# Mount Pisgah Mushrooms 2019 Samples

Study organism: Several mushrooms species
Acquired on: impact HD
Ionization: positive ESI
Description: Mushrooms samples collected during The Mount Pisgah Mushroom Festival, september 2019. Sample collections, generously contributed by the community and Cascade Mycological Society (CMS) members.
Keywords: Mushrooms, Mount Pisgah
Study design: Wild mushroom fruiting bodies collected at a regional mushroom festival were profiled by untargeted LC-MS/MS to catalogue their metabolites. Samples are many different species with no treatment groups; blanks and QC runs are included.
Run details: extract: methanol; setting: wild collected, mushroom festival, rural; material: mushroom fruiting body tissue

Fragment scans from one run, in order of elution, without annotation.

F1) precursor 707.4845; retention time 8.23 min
639.4980 / 100, 640.4990 / 41, 611.4659 / 13, 641.5025 / 12, 607.3934 / 12, 551.3287 / 10, 495.2604 / 9, 663.4526 / 5, 552.3248 / 4, 612.4708 / 4,
705.5239 / 3, 639.4093 / 3, 496.2648 / 2, 664.4617 / 2, 704.5453 / 2

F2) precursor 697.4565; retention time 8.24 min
639.4953 / 100, 640.5002 / 33, 80.9187 / 17, 697.4575 / 14, 597.4848 / 10, 575.5065 / 7, 598.4895 / 6, 641.5031 / 5, 695.4412 / 4, 695.6350 / 4,
300.2794 / 4, 365.1879 / 4, 272.9329 / 4, 694.4828 / 4, 599.5104 / 4, 600.5029 / 4, 252.8642 / 3

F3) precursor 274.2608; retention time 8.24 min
274.2625 / 100, 254.2363 / 12, 256.2517 / 11, 106.0609 / 9, 184.9600 / 9, 218.0903 / 8, 88.0473 / 8, 257.2553 / 7, 79.0228 / 6, 230.1241 / 5,
102.0664 / 5, 91.0289 / 5

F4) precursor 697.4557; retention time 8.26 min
639.4958 / 100, 640.5000 / 47, 80.9188 / 22, 82.9153 / 9, 641.5076 / 7, 575.4989 / 5, 597.4843 / 5, 339.2814 / 4, 694.4972 / 4, 264.2538 / 4,
599.5120 / 4, 223.0760 / 3, 695.4563 / 3, 695.6393 / 3, 297.1488 / 3, 695.5731 / 3, 263.2230 / 3, 337.2697 / 3, 515.4070 / 3

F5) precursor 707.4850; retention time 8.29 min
639.4965 / 100, 640.4997 / 50, 641.5007 / 14, 607.3894 / 6, 495.2545 / 5, 551.3199 / 4, 90.9488 / 4, 611.4633 / 4, 663.4496 / 3, 612.4745 / 3,
705.5016 / 3, 664.4614 / 3, 552.3226 / 3, 595.4650 / 3, 359.2454 / 3, 337.2639 / 2, 303.2208 / 2, 317.2040 / 2

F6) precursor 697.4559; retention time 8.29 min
639.4951 / 100, 640.4985 / 56, 80.9185 / 24, 597.4944 / 11, 82.9173 / 10, 641.5006 / 10, 575.5002 / 7, 641.4492 / 5, 123.0158 / 5, 694.4766 / 5,
695.4659 / 4, 184.0533 / 4

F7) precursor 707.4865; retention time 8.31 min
639.4971 / 100, 640.4998 / 51, 641.5024 / 10, 607.3882 / 6, 663.4568 / 5, 551.3238 / 4, 337.2626 / 3, 495.2668 / 3, 611.4583 / 3, 705.5187 / 2,
303.2182 / 2, 664.4531 / 2, 552.3346 / 2, 359.2524 / 2

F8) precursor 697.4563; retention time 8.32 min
639.4962 / 100, 640.4995 / 44, 80.9186 / 35, 82.9157 / 9, 641.5054 / 8, 697.4598 / 6, 337.2653 / 5, 642.5087 / 4, 600.5040 / 4, 695.5408 / 3,
598.4986 / 3, 575.4996 / 3, 576.5093 / 3, 695.6301 / 3, 597.4821 / 3, 694.4839 / 3

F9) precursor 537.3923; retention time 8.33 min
537.3933 / 100, 282.2693 / 17, 281.2806 / 8, 256.2512 / 6, 499.2675 / 5, 299.2963 / 5, 426.7986 / 4, 535.2762 / 4, 237.0963 / 3, 264.2517 / 3,
197.0582 / 3, 354.8109 / 3, 249.0947 / 3

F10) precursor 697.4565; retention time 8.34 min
639.4954 / 100, 640.4987 / 53, 80.9187 / 35, 82.9156 / 16, 641.5029 / 11, 597.4861 / 6, 237.0957 / 6, 598.4834 / 6, 337.2627 / 4, 135.0941 / 4,
695.4687 / 3, 576.5007 / 3, 282.2682 / 3, 694.5015 / 3, 359.2519 / 2

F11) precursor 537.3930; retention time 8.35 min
537.3930 / 100, 282.2650 / 12, 535.3248 / 4, 284.2781 / 4, 256.2499 / 4, 522.5273 / 4, 499.2902 / 3, 311.2875 / 3, 105.0446 / 3, 319.2245 / 2,
299.2958 / 2, 369.2014 / 2, 471.7824 / 2, 283.2688 / 2, 235.0441 / 2, 123.0235 / 2, 365.1777 / 2

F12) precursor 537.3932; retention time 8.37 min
537.3929 / 100, 282.2672 / 23, 284.2805 / 12, 256.2482 / 7, 523.5334 / 6, 299.2932 / 6, 266.2725 / 6, 283.2727 / 6, 522.5300 / 5, 184.9588 / 5,
336.7933 / 4, 535.2992 / 4, 133.9969 / 3, 311.2810 / 3, 318.7851 / 3, 176.0459 / 3, 280.2540 / 3, 365.1613 / 3, 285.2854 / 3, 499.2760 / 3,
184.8710 / 3, 339.1471 / 3, 105.0438 / 2, 181.0629 / 2, 281.2820 / 2, 504.5126 / 2, 113.0730 / 2, 367.1453 / 2

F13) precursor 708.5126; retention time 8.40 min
551.3269 / 100, 607.3908 / 90, 663.4543 / 78, 495.2642 / 68, 664.4559 / 40, 608.3931 / 35, 552.3361 / 34, 496.2641 / 28, 439.1963 / 18, 612.4716 / 14,
639.4978 / 12, 613.4854 / 10, 611.4765 / 10, 553.3372 / 10, 609.4000 / 10, 665.4567 / 9, 640.5008 / 8, 705.5037 / 7, 440.2012 / 7, 708.5129 / 7,
176.0457 / 6, 706.6074 / 6, 497.2745 / 6, 437.1853 / 5, 706.5206 / 5, 595.4628 / 5, 495.2170 / 4, 368.9859 / 4

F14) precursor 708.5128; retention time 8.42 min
551.3268 / 100, 607.3916 / 87, 495.2626 / 79, 663.4537 / 62, 608.3943 / 46, 664.4581 / 39, 552.3297 / 36, 496.2692 / 30, 439.2025 / 18, 665.4614 / 11,
553.3312 / 11, 609.4009 / 8, 613.4796 / 8, 611.4642 / 7, 612.4627 / 4, 610.4010 / 3, 639.4910 / 3, 595.4699 / 3, 497.2689 / 3, 706.5027 / 3,
440.1981 / 3, 640.5090 / 2, 705.4771 / 2, 614.4819 / 2

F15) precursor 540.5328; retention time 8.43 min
522.5220 / 100, 284.2838 / 71, 266.2718 / 55, 256.2498 / 55, 523.5249 / 43, 537.3869 / 24, 285.2890 / 19, 302.2950 / 14, 257.2557 / 12, 504.5046 / 12,
184.9610 / 10, 282.2672 / 9, 538.3992 / 9, 540.5327 / 8, 254.2720 / 8, 176.0477 / 7, 524.5302 / 7, 133.9963 / 7, 267.2739 / 6, 499.2693 / 5,
162.0544 / 4, 506.5205 / 4, 538.3447 / 4, 265.1162 / 4, 283.2536 / 4, 268.2702 / 4, 500.2642 / 4, 137.1118 / 3

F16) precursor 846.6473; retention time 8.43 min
846.6466 / 100, 846.5195 / 1, 845.6292 / 1

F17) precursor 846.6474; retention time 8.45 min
846.6473 / 100

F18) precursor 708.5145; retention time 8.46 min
551.3265 / 100, 607.3906 / 95, 663.4535 / 78, 495.2637 / 74, 608.3959 / 49, 664.4586 / 38, 552.3300 / 36, 496.2656 / 22, 439.1969 / 15, 665.4623 / 9,
609.3953 / 9, 553.3393 / 8, 497.2675 / 5, 613.4768 / 5, 708.5074 / 4, 440.2015 / 3, 666.4610 / 2

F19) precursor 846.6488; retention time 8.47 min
846.6478 / 100

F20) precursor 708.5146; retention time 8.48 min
551.3275 / 100, 607.3909 / 99, 663.4537 / 77, 495.2625 / 73, 608.3942 / 43, 552.3317 / 40, 664.4579 / 38, 496.2667 / 29, 439.2018 / 12, 665.4614 / 9,
553.3317 / 8, 609.3977 / 7, 497.2715 / 5, 440.2007 / 4

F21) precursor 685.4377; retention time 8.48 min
685.4376 / 100, 683.4378 / 4

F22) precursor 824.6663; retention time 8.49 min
262.2397 / 100, 626.5880 / 33, 644.5994 / 23, 263.2435 / 22, 280.2511 / 16, 627.5880 / 16, 645.6035 / 11, 250.2390 / 11, 806.6519 / 9, 628.5995 / 9,
614.5882 / 6, 807.6588 / 6, 245.2119 / 5, 629.6010 / 5, 233.2115 / 5, 821.6372 / 4, 382.3625 / 4, 615.5862 / 4, 646.6044 / 3, 264.2470 / 3,
822.6373 / 2, 165.0923 / 2

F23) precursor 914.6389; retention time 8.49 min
846.6480 / 100, 847.6513 / 55, 848.6541 / 16, 868.6342 / 5, 849.6510 / 5

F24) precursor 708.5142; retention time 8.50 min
551.3275 / 100, 495.2629 / 91, 607.3911 / 90, 663.4545 / 74, 608.3943 / 43, 552.3300 / 40, 664.4586 / 35, 496.2664 / 30, 439.1982 / 16, 609.3988 / 9,
665.4598 / 9, 553.3362 / 7, 497.2689 / 5, 440.2012 / 4

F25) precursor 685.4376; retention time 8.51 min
685.4375 / 100, 683.4318 / 2

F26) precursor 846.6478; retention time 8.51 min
846.6475 / 100

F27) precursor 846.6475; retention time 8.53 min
846.6472 / 100, 482.3023 / 1

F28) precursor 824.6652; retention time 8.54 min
262.2401 / 100, 626.5871 / 33, 821.6352 / 29, 627.5874 / 21, 263.2408 / 19, 644.6000 / 17, 822.6356 / 12, 806.6492 / 12, 250.2394 / 11, 280.2485 / 11,
645.5974 / 10, 628.5978 / 9, 820.6273 / 9, 807.6556 / 8, 685.4393 / 7, 245.2137 / 6, 686.4441 / 6, 614.5844 / 6, 264.2478 / 5, 233.2119 / 4,
382.3600 / 4, 629.6003 / 3, 281.2563 / 3, 615.5907 / 2, 135.0909 / 2, 808.6609 / 2, 639.4974 / 2, 646.6015 / 2

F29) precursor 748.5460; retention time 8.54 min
86.0674 / 100, 551.3265 / 21, 495.2637 / 18, 607.3823 / 15, 619.4649 / 12, 664.4567 / 9, 496.2632 / 8, 685.4373 / 8, 663.4540 / 7, 327.2238 / 7,
335.2080 / 6, 87.0745 / 6, 90.0619 / 6, 717.4492 / 5, 216.9085 / 5, 620.4709 / 5, 734.5958 / 5, 746.5137 / 5

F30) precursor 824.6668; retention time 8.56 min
262.2393 / 100, 626.5852 / 42, 821.6304 / 35, 263.2426 / 22, 280.2468 / 19, 627.5886 / 18, 806.6500 / 16, 822.6404 / 14, 644.5966 / 13, 628.5950 / 11,
645.6006 / 10, 820.6268 / 10, 250.2369 / 9, 245.2144 / 8, 807.6542 / 7, 685.4331 / 7, 264.2531 / 7, 639.4990 / 6, 615.5926 / 6, 629.6024 / 4,
158.9486 / 4, 383.3633 / 4, 646.5970 / 3, 781.4338 / 3, 638.4891 / 3, 687.4469 / 3, 165.1015 / 3, 105.0461 / 3

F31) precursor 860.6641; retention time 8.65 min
860.6651 / 100, 858.6557 / 1, 575.5005 / 1, 184.9608 / 1, 496.3160 / 1

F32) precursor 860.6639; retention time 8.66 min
860.6644 / 100, 496.3203 / 1, 858.6530 / 1

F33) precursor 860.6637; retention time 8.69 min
860.6636 / 100, 496.3177 / 1

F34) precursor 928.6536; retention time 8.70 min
860.6639 / 100, 861.6676 / 58, 862.6710 / 16, 882.6380 / 6, 863.6710 / 5

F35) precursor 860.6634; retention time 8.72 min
860.6635 / 100

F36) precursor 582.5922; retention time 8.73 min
282.2672 / 100, 299.2946 / 49, 281.2829 / 25, 283.2697 / 15, 537.5318 / 14, 538.5353 / 7, 300.2975 / 7, 284.2745 / 2

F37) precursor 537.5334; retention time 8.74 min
282.2671 / 100, 283.2707 / 24, 299.2954 / 19, 281.2825 / 16, 300.2970 / 4, 537.5338 / 4, 284.2725 / 2, 311.2802 / 2

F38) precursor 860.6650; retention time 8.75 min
860.6641 / 100

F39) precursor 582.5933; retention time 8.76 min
282.2664 / 100, 299.2940 / 41, 281.2830 / 34, 283.2712 / 16, 537.5348 / 16, 300.2984 / 11, 538.5341 / 7, 580.3429 / 3, 301.3018 / 3, 284.2748 / 2,
579.6592 / 2

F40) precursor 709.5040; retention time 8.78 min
641.5128 / 100, 642.5179 / 47, 607.3903 / 27, 551.3278 / 22, 495.2623 / 18, 663.4575 / 15, 613.4753 / 11, 643.5235 / 10, 552.3354 / 9, 664.4539 / 8,
439.1953 / 7, 496.2689 / 6, 608.3979 / 5, 665.4541 / 3, 644.5240 / 3, 90.9496 / 3, 707.4906 / 3, 611.4595 / 2, 706.5140 / 2

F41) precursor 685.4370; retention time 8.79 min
685.4371 / 100, 615.4959 / 93, 683.4370 / 55, 616.5017 / 36, 176.0453 / 6, 683.3632 / 6, 90.9494 / 5, 683.5278 / 4, 223.0795 / 3, 359.2511 / 3,
123.0175 / 3, 682.2944 / 3, 683.6285 / 3

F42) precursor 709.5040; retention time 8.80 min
641.5138 / 100, 642.5175 / 52, 495.2626 / 25, 607.3914 / 21, 551.3259 / 16, 552.3300 / 11, 663.4583 / 11, 608.3940 / 9, 496.2661 / 9, 613.4858 / 8,
707.5104 / 7, 643.5157 / 7, 664.4567 / 5, 614.4864 / 3, 611.4691 / 3, 706.5052 / 3, 90.9493 / 3, 439.1906 / 3, 707.4434 / 2, 644.5140 / 2

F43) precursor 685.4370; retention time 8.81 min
615.4960 / 100, 685.4380 / 67, 616.4980 / 43, 683.4360 / 38, 617.5025 / 10, 90.9478 / 4, 313.2623 / 4, 683.5226 / 3, 618.5043 / 3, 337.2578 / 2,
683.6353 / 2, 627.5840 / 2

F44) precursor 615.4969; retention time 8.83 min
615.4969 / 100, 613.5317 / 10, 341.2016 / 10, 176.0483 / 7, 613.3586 / 6, 337.2663 / 5, 105.0452 / 5, 184.9549 / 5

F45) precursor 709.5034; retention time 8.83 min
641.5120 / 100, 642.5147 / 38, 607.3913 / 14, 551.3267 / 14, 663.4490 / 13, 643.5181 / 10, 496.2610 / 6, 495.2641 / 6, 552.3268 / 6, 613.4850 / 5,
664.4543 / 4, 707.5155 / 4, 644.5189 / 3, 90.9488 / 3, 608.3918 / 3, 439.2008 / 2, 614.4840 / 2

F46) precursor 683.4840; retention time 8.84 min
615.4956 / 100, 616.4985 / 46, 617.4982 / 10, 337.2706 / 3, 313.2637 / 3, 681.4261 / 2, 314.2655 / 2

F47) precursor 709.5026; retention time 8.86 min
641.5118 / 100, 642.5148 / 46, 643.5220 / 10, 551.3254 / 9, 607.3915 / 9, 495.2629 / 7, 663.4587 / 6, 613.4789 / 4, 608.3967 / 4, 496.2624 / 3,
337.2628 / 3, 552.3307 / 3, 664.4653 / 3, 614.4854 / 3, 439.1969 / 2, 612.4675 / 2

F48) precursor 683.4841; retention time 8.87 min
615.4949 / 100, 616.4996 / 56, 617.5048 / 13, 680.4957 / 6, 551.3202 / 6, 90.9521 / 6, 681.3438 / 6

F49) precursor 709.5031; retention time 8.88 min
641.5117 / 100, 642.5165 / 50, 643.5164 / 14, 551.3285 / 10, 607.3935 / 10, 495.2625 / 10, 663.4565 / 7, 613.4775 / 6, 608.3964 / 4, 552.3231 / 3,
614.4800 / 3, 496.2660 / 3, 664.4677 / 3, 90.9491 / 2

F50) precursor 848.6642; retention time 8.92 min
848.6643 / 100, 846.6585 / 3, 615.4909 / 1, 133.9937 / 1, 226.9356 / 1, 174.9304 / 1

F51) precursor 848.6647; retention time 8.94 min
848.6636 / 100, 846.6436 / 3, 484.3202 / 1, 218.0705 / 1, 387.1740 / 1, 226.9368 / 1, 475.3091 / 1, 309.1188 / 1
